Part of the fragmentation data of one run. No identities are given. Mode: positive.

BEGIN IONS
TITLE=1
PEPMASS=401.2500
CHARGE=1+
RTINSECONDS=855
301.1441 100
300.1400 46
299.1312 20
383.2116 9
199.0386 8
201.0306 8
345.1471 7
200.0282 6
363.2417 4
341.2006 4
END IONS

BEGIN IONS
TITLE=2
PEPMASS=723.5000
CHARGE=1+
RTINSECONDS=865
706.4835 100
663.4856 42
705.7318 13
662.5625 6
707.2760 4
END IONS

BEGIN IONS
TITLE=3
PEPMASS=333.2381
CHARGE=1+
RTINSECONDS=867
315.1955 100
263.1428 77
314.2889 46
233.1331 40
303.1954 32
277.1113 20
270.2355 10
305.1564 10
287.1826 10
297.1798 10
END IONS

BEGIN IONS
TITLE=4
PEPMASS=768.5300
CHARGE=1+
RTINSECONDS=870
751.5091 100
750.5824 31
708.5085 15
707.5549 4
752.1920 4
END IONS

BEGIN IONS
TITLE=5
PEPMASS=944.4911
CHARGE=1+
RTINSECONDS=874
494.2224 100
493.2479 89
760.3564 58
778.3789 53
742.3551 43
910.4253 38
475.2514 21
476.2860 16
928.5124 14
759.4034 11
END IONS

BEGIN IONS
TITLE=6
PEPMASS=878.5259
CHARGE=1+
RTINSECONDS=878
271.0022 100
843.4303 91
385.0483 24
499.0316 22
861.6006 14
801.5284 12
229.0730 12
613.2365 9
860.5608 8
343.2186 7
END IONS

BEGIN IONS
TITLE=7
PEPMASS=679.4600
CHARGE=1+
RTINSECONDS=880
662.4673 100
619.4445 41
661.6859 16
618.4804 5
663.0954 4
END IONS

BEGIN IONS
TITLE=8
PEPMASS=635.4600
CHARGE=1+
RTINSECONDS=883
618.4291 100
617.5388 43
575.4376 15
619.1040 4
END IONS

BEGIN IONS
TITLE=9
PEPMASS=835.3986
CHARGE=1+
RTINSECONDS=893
158.0805 100
835.3993 71
151.0720 10
791.4116 6
221.1163 5
135.0798 4
165.0875 4
202.1063 3
END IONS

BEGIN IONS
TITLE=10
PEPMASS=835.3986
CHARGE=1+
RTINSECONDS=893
818.5502 100
791.4397 31
817.5795 27
792.4693 16
747.5728 8
800.5062 6
650.5897 6
748.4809 6
649.6342 5
683.4716 4
END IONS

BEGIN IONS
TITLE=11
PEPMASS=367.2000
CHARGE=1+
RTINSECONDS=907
297.1218 100
331.2229 75
261.1452 68
367.1993 47
269.1267 18
233.1502 18
303.2284 14
339.2049 6
315.1320 4
END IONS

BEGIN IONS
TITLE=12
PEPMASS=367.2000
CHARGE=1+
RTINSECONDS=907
297.1257 100
331.2082 86
349.2478 12
339.2061 6
348.2989 6
311.1620 5
END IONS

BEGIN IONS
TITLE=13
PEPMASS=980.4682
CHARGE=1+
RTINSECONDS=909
493.2739 100
777.4178 77
795.3862 68
511.2251 46
963.4658 19
962.6143 13
227.0399 12
945.6329 11
737.3806 6
950.4069 6
END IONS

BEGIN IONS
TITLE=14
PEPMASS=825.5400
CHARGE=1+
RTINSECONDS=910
807.5425 100
808.5393 62
291.2026 44
235.0700 41
335.2065 23
279.1072 17
292.2031 12
247.1720 10
765.5499 9
323.1511 9
END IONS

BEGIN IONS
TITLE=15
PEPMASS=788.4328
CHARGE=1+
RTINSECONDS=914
753.3978 100
677.3536 36
603.5300 13
419.1862 9
393.1841 4
619.3940 4
754.0770 3
END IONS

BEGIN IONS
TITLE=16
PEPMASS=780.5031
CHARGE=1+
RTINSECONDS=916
763.5087 100
720.5139 56
291.1838 21
235.0555 17
335.2060 11
279.0868 8
719.4875 6
762.6367 6
637.3311 5
247.1663 5
END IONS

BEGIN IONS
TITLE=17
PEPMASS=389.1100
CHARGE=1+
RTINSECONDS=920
353.2026 100
351.2046 88
352.2072 37
315.2285 19
333.1240 11
297.1484 8
237.0992 8
284.8268 8
187.1105 7
333.1587 7
END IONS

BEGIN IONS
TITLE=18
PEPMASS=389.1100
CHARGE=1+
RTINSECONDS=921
371.2345 100
333.1389 57
353.2529 55
297.0569 42
351.1816 33
370.3786 32
352.2222 22
372.2172 20
361.1772 18
315.1552 16
END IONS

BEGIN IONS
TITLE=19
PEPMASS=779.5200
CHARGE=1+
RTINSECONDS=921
719.4882 100
762.4872 71
763.4799 17
291.1887 9
235.0424 7
335.1923 4
END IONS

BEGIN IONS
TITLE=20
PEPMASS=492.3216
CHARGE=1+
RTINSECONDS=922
492.3271 100
456.3484 22
364.2885 18
363.2845 18
422.3269 16
421.3268 16
455.3464 12
380.1702 8
418.2198 8
221.1164 8
END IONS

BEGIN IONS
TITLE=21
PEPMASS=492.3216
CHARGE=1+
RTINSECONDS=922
475.3004 100
421.2994 13
474.3026 11
483.9317 9
436.2174 8
422.2733 7
456.3247 5
492.3173 4
363.2494 3
419.2243 3
END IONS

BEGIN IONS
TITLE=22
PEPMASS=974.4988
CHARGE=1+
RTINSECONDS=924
957.4796 100
789.4282 48
493.3388 43
777.4477 43
927.6777 40
956.5195 29
939.4787 10
505.2795 9
325.2278 8
327.1665 8
END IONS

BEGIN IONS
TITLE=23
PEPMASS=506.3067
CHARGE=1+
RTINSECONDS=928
489.3238 100
488.4653 17
265.1561 8
407.1927 6
325.0251 3
END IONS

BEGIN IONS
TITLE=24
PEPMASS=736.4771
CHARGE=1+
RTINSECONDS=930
719.4979 100
676.4779 28
291.1808 21
235.0441 14
335.2106 11
279.0860 7
593.3207 7
247.1748 5
323.1222 4
191.0093 3
END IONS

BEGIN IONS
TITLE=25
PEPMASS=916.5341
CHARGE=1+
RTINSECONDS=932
899.4816 100
282.9891 51
291.1315 49
335.1624 26
327.0240 19
247.0957 12
773.3490 10
238.9734 10
317.1271 8
299.1139 7
END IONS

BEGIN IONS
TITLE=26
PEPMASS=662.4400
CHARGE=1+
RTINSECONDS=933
617.4357 100
551.3603 39
291.2008 21
491.3070 19
645.4207 16
335.2133 13
550.3311 11
618.4353 7
205.0432 6
644.5155 5
END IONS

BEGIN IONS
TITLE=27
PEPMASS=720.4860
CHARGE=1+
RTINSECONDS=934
617.4268 100
703.4498 30
291.1851 21
335.2236 16
491.2806 9
219.0296 6
573.3954 6
529.3708 5
685.4740 5
247.1316 4
END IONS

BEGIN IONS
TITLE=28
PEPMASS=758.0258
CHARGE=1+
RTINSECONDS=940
339.9484 100
740.6447 34
739.4996 8
723.4282 7
741.5073 7
184.0770 6
573.2684 5
721.2819 5
730.4281 5
398.8712 4
END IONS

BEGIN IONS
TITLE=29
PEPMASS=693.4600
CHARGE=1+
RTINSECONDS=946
676.4449 100
292.1606 12
235.0196 11
291.1694 10
336.1999 8
550.2773 7
633.4537 6
675.6563 6
335.2247 5
279.0657 5
END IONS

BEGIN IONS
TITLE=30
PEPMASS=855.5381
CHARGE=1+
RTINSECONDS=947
704.4969 100
764.5306 58
528.3782 51
616.4443 40
484.3442 37
572.4136 35
296.1596 26
721.4531 26
720.4836 24
340.1981 24
END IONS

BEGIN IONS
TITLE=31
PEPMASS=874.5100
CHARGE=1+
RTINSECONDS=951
857.5312 100
291.1880 51
285.0422 44
335.1550 26
689.7445 25
329.1192 17
856.5607 17
731.3684 14
283.1107 11
317.2870 10
END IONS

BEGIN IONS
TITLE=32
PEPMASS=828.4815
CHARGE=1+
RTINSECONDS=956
811.4206 100
291.1720 65
283.0121 59
335.1891 36
685.2999 19
327.0295 19
247.1486 16
238.9714 12
194.9889 11
317.2019 10
END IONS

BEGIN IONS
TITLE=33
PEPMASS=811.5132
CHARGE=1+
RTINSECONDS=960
660.4711 100
720.5007 59
484.3622 54
572.4200 46
528.3802 40
296.1623 40
440.3145 29
515.3369 29
677.4418 27
340.2051 26
END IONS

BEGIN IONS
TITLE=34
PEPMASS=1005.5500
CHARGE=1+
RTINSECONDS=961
778.5201 100
820.4855 70
988.5387 46
777.3914 29
494.3276 27
536.3947 25
493.3531 23
535.4254 21
819.4607 15
987.4085 11
END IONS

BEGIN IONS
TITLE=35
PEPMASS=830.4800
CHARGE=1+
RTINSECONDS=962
813.4920 100
291.1916 75
812.5045 73
285.0542 47
335.2164 36
283.0470 31
292.1659 25
687.2868 21
247.1408 18
329.0594 16
END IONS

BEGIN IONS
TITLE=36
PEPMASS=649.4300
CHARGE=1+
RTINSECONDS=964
631.4150 100
632.4179 87
291.1917 40
235.0560 32
505.2542 27
335.2125 24
279.0750 15
292.1797 13
506.2622 11
323.1202 8
END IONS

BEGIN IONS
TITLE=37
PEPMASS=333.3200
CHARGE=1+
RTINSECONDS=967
122.0485 100
284.2761 31
314.2912 20
285.2559 6
270.2454 6
315.2529 5
74.0867 5
123.0413 4
85.1134 4
END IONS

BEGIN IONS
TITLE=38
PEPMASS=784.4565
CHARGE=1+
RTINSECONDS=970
767.4465 100
291.1734 71
283.0256 70
335.2163 40
641.2814 29
327.0459 23
247.1464 18
194.9659 12
239.0048 11
371.0543 10
END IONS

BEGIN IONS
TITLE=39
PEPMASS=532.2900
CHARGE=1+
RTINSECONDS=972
391.2336 100
390.2587 64
389.2827 26
486.3277 6
END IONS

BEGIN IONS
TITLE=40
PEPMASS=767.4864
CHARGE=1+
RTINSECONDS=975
616.4611 100
676.4963 53
528.4014 52
440.3446 45
296.1782 44
484.3701 40
471.3334 37
340.2181 31
633.3981 28
515.3414 24
END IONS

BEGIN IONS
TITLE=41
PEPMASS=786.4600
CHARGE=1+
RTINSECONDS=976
769.4307 100
291.1770 72
285.0347 56
335.2354 39
643.2626 28
329.0564 18
768.6741 18
247.1585 18
292.2123 14
196.9999 12
END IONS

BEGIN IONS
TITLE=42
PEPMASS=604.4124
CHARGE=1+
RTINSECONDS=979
588.4092 100
587.4470 42
461.2246 18
291.2072 14
235.0841 13
462.2391 12
335.2250 10
292.2050 8
336.2328 6
279.1064 6
END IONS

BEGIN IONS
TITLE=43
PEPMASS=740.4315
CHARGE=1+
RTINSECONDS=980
723.3951 100
291.1694 65
283.0192 56
597.2473 40
335.1962 34
327.0371 21
247.1381 17
194.9864 14
238.9865 13
151.0138 10
END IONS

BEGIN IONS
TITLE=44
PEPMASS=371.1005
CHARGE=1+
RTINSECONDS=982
355.0679 100
354.2886 14
353.2628 13
227.0911 8
228.1056 6
315.1449 6
352.3180 5
END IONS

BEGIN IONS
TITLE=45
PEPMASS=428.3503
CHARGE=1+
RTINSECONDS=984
299.0208 100
355.1885 93
411.2323 27
410.2999 25
243.0165 16
341.0117 16
397.3460 10
382.2274 8
210.1315 7
353.2911 6
END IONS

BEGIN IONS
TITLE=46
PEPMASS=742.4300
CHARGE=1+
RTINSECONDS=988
725.4092 100
291.1779 60
285.0284 45
335.2052 33
599.2642 32
247.1516 17
329.0633 15
152.9197 14
724.6900 12
373.1063 11
END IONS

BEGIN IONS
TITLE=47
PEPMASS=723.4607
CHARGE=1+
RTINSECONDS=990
572.4194 100
296.1447 57
484.3381 54
632.4227 48
440.3006 47
340.1873 42
706.4602 41
471.3199 39
515.3343 35
427.2914 27
END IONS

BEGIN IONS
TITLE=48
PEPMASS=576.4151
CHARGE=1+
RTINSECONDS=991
559.3205 100
558.3114 84
533.2266 82
531.3309 49
520.2515 29
288.2243 21
461.2831 18
541.3983 18
534.2654 17
530.3726 16
END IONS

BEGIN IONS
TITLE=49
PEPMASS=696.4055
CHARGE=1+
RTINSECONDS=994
679.3781 100
553.2167 71
291.1856 67
283.0318 60
335.2115 38
150.9256 30
327.0200 22
247.1265 14
239.0060 13
194.9872 11
END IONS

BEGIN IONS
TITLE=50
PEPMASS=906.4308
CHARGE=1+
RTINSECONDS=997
906.4418 100
703.4003 79
795.4033 43
511.2749 26
888.5019 22
889.5249 15
419.2272 6
870.6998 3
770.7953 3
871.6326 3
END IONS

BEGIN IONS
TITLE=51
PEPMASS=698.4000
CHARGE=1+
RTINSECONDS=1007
681.4062 100
291.2203 56
555.2468 50
285.0684 41
335.2243 29
152.9964 27
329.0988 17
247.1639 12
241.0285 8
373.1865 8
END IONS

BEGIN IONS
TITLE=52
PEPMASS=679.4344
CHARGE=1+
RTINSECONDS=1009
528.3803 100
440.3187 59
296.1647 58
471.3355 40
588.4116 39
515.3281 38
662.4343 36
340.2047 33
427.3061 32
384.2377 24
END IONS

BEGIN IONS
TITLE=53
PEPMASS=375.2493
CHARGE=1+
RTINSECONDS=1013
315.2063 100
115.0488 30
357.2338 13
305.1620 12
343.2321 10
359.0680 5
315.8658 5
319.1567 5
87.0640 5
END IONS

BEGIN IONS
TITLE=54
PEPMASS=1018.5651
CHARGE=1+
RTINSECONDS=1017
833.4947 100
1001.5117 94
1000.3025 87
549.3664 78
777.4780 76
493.2896 50
983.5415 25
959.1417 20
793.5641 19
982.4395 17
END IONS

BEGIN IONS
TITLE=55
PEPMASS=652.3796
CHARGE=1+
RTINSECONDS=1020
509.2195 100
635.3712 79
291.1953 50
283.0503 49
150.9489 39
335.2340 36
597.3654 34
259.1400 22
327.0315 20
233.0905 17
END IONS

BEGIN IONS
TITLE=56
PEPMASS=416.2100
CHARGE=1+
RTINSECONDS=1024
119.0432 100
120.0397 60
296.0801 25
295.0789 17
398.2400 10
126.9854 9
278.0703 7
234.0949 6
399.2540 6
132.9854 6
END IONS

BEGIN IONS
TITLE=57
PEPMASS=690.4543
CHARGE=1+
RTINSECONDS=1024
672.2617 100
673.3172 100
587.3759 67
690.4451 62
655.4611 41
617.3836 41
634.3244 22
447.2537 21
599.4207 19
184.0320 19
END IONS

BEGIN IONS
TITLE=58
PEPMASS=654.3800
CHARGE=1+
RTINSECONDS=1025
153.0120 100
233.1528 69
259.1683 68
151.0150 51
247.2046 38
121.0644 36
291.2306 22
234.1561 20
165.0903 20
260.1716 12
END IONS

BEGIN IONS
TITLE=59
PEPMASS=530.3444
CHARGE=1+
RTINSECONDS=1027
389.2513 100
513.2781 83
457.2415 11
485.3166 10
512.4194 8
441.2989 4
379.2026 4
388.2661 3
END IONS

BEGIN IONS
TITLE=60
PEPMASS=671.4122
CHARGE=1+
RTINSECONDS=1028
615.3536 100
653.4258 89
259.1102 24
379.2144 20
633.4327 15
635.4514 13
237.0507 10
654.2405 9
323.1448 7
293.1239 7
END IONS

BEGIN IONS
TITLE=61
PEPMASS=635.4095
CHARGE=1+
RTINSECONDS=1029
484.3575 100
471.3466 61
618.4072 50
296.1819 47
340.2053 42
617.4219 36
441.3301 36
544.4039 34
427.2673 32
559.3424 29
END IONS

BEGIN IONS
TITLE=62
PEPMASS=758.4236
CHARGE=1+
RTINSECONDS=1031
493.2391 100
741.3748 91
573.3253 12
740.4756 11
741.9998 5
289.1226 5
529.4169 4
339.9900 3
END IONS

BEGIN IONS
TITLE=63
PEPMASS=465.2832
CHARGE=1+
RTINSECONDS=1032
437.2600 100
447.2800 19
353.2095 13
391.2698 7
409.1997 7
237.0966 6
419.3353 5
193.1054 4
363.1649 4
255.1124 4
END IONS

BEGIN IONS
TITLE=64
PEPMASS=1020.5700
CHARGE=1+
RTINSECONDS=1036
779.4288 100
835.5085 95
778.4127 58
1003.5786 41
494.2369 38
834.5613 36
550.3420 31
493.3065 26
551.3543 21
495.3124 15
END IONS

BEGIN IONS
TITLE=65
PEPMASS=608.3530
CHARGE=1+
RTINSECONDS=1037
465.1594 100
591.3430 39
283.0444 26
291.1881 24
150.9286 19
335.2153 10
165.0289 9
209.0516 9
327.0436 7
253.0604 6
END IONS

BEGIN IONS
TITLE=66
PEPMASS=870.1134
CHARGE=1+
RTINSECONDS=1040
496.0657 100
853.2411 21
339.9641 16
514.0466 9
852.6049 3
END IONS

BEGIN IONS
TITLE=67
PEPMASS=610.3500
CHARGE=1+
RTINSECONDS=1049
467.1890 100
593.3318 47
291.1993 29
285.0535 28
466.2002 25
152.9585 21
592.3906 16
335.2281 13
165.0405 10
209.0626 9
END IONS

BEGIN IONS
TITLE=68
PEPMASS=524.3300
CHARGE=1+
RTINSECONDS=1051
184.0289 100
505.3729 13
506.3692 13
184.9494 9
END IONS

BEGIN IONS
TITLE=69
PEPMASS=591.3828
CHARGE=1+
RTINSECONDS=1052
440.3192 100
574.3959 55
427.2888 51
296.1710 49
515.3278 48
485.3477 26
528.3492 25
383.2766 19
239.1067 19
500.3490 16
END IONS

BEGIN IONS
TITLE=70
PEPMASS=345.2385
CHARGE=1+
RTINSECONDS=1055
245.1426 100
327.2051 88
289.1050 65
313.2115 40
233.0766 27
261.1436 17
315.1852 13
328.2414 8
317.2039 7
326.2732 6
END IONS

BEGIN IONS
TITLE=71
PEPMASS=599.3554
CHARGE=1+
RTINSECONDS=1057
543.2711 100
437.2300 38
221.0504 17
395.2091 11
581.2462 9
323.1549 5
347.1864 5
582.3539 4
543.9490 4
305.1448 3
END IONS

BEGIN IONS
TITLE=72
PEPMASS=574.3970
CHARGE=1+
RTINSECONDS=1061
557.3762 100
431.2128 60
291.1883 27
335.2318 13
249.0767 13
417.1807 12
165.0290 7
556.4006 6
235.0541 6
161.0424 5
END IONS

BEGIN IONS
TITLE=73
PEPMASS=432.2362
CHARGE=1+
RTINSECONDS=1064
415.2154 100
414.2809 23
376.2979 8
361.2523 7
413.4098 6
320.8506 6
377.1579 5
129.1275 5
344.1414 4
288.3239 4
END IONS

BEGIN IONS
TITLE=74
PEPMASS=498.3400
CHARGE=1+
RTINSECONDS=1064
184.0726 100
104.1067 50
185.0763 45
186.0770 32
105.1099 20
480.3329 12
442.2194 8
END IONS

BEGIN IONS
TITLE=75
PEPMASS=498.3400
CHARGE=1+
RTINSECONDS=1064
480.3164 100
479.3523 68
184.0277 31
185.0056 11
104.0679 7
186.0008 5
441.1807 5
478.3628 5
442.1699 3
END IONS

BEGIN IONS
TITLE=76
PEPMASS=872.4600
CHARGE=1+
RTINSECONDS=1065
135.0800 100
325.1791 36
285.1476 35
136.0833 34
326.1818 32
286.1512 26
173.0954 19
327.1849 13
133.0644 11
570.2908 11
END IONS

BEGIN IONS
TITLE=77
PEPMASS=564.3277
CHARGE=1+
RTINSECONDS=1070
421.1515 100
547.3146 24
150.9562 13
283.0336 9
209.0488 8
291.2020 5
335.2278 5
327.0733 3
165.0210 3
END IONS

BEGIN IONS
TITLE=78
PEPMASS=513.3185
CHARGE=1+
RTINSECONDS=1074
495.3656 100
496.3786 71
457.2405 49
330.1999 45
359.1865 40
475.2766 40
477.2912 36
253.1477 19
379.1360 17
504.1847 15
END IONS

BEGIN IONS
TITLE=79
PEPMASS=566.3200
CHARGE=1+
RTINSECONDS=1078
153.0121 100
121.0644 27
165.0904 23
291.2307 17
247.2046 16
151.0151 14
209.1163 10
147.0799 6
197.0380 5
152.0184 4
END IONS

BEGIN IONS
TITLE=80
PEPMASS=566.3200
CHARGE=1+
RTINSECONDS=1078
423.1678 100
549.3286 26
152.9666 12
285.0613 10
422.2231 9
209.0798 8
335.2266 5
291.2094 5
165.0524 3
329.1153 3
END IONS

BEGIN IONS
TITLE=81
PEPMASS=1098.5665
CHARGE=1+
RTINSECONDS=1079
703.3389 100
987.5048 91
569.2625 15
419.2697 12
853.5024 11
947.3987 8
1080.5964 4
988.1624 4
813.3466 4
END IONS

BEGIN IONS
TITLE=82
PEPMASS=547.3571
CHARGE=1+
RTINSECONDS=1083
471.3584 100
441.3130 77
396.2667 41
530.3613 38
383.2397 30
484.3197 29
378.2239 27
424.3015 19
413.2350 18
399.2228 15
END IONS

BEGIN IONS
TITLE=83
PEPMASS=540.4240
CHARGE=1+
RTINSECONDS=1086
522.3823 100
523.3681 70
281.1369 64
358.2031 49
225.0525 27
342.2057 8
393.2321 7
270.2390 7
484.2722 6
181.0524 5
END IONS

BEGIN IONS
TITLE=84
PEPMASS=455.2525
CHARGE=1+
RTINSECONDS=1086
381.2148 100
303.2281 11
385.3056 10
281.1266 7
END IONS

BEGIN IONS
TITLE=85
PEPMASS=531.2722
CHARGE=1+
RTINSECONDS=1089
389.3017 100
390.3005 75
513.3469 62
411.1564 43
387.2067 41
307.0825 28
235.1495 27
397.1896 21
514.3531 20
119.0401 15
END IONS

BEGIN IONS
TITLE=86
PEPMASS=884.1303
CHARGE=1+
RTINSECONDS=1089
510.1051 100
339.9709 14
867.0568 11
528.0677 9
END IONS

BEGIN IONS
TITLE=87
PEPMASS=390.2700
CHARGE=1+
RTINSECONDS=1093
315.1897 100
316.1986 63
319.1380 14
129.0266 13
343.1668 10
344.1715 7
130.0197 6
320.1392 5
334.1273 3
333.1400 3
END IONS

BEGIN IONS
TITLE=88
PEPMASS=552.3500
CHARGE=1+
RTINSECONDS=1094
509.2635 100
184.0329 51
185.0226 21
186.0058 13
534.3088 10
411.2791 8
429.3117 5
163.9472 4
509.8874 4
535.3115 3
END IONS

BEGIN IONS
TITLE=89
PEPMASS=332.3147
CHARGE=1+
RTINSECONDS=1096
332.3178 100
284.2821 64
314.2766 45
122.0531 36
271.2279 6
315.3359 2
118.0216 2
296.3162 2
245.2994 2
313.3702 2
END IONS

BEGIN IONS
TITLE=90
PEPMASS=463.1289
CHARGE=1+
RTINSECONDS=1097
389.1897 100
445.2779 83
407.2084 75
431.3214 45
417.2786 40
435.4277 40
427.2314 31
446.2077 29
196.9695 26
444.4225 19
END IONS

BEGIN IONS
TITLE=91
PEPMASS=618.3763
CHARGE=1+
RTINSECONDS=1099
601.3808 100
600.4036 33
531.2803 33
583.4435 8
419.3349 8
433.2611 8
475.2126 7
599.6113 7
291.1609 7
582.3561 6
END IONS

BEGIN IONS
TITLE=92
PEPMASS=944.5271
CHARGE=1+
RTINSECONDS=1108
833.5288 100
927.6007 93
926.6481 75
549.3537 49
703.3801 47
909.5058 31
793.5049 30
569.3089 22
884.5918 20
493.2797 14
END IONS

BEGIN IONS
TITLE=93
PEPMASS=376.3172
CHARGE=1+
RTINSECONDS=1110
376.3117 100
358.2602 18
316.2333 14
359.2069 13
305.1964 6
357.2888 5
315.2482 5
259.1629 4
360.0837 4
87.0398 4
END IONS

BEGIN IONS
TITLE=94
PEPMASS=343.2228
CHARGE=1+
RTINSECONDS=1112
325.1826 100
315.2007 87
287.1175 45
307.2292 19
327.0169 13
324.3051 13
297.2374 11
240.2594 10
283.2294 9
269.1646 8
END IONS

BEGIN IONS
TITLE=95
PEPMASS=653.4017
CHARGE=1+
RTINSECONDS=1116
635.3406 100
597.3538 65
636.3608 48
391.1658 37
335.0945 25
259.1160 25
637.2456 16
468.4842 14
377.2265 11
183.9795 11
END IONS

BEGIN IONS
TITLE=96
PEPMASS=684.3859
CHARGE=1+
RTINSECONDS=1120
667.3501 100
573.3118 21
666.3989 10
429.0173 10
419.1967 7
184.0066 6
END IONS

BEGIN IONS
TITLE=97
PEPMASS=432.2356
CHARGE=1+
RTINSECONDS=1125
415.2264 100
414.2432 36
402.2849 34
361.1877 19
400.1663 18
413.3069 14
401.2820 14
270.2800 11
416.0294 11
320.9292 11
END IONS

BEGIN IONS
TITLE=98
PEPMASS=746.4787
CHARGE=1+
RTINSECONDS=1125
617.3269 100
711.4559 59
599.3389 52
655.3892 49
673.3033 39
729.4752 21
728.2758 9
561.2571 9
605.5581 5
184.0637 4
END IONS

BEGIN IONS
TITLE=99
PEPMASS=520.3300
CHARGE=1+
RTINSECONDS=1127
377.1010 100
503.2794 29
194.9984 10
150.9408 9
291.1942 8
283.0269 6
165.0140 6
209.0385 5
502.4308 4
335.2193 4
END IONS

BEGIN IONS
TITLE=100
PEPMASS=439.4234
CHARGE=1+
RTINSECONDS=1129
403.2834 100
315.2278 23
329.2437 18
351.2034 15
133.0849 12
281.1282 12
369.1793 11
333.2378 11
376.3160 7
333.2081 7
END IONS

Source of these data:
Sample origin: Homo sapiens
Acquired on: LTQ Orbitrap Velos
Preparation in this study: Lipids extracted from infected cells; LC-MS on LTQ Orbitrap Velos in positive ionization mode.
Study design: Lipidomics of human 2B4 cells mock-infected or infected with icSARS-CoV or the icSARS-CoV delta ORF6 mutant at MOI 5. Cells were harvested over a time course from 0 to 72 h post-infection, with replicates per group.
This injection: dose: MOI 5; method: lipidomics, positive ionization, LTQ Orbitrap Velos; time: 12 h post-infection; strain: 2B4; treatment: mock infection; material: cells
Data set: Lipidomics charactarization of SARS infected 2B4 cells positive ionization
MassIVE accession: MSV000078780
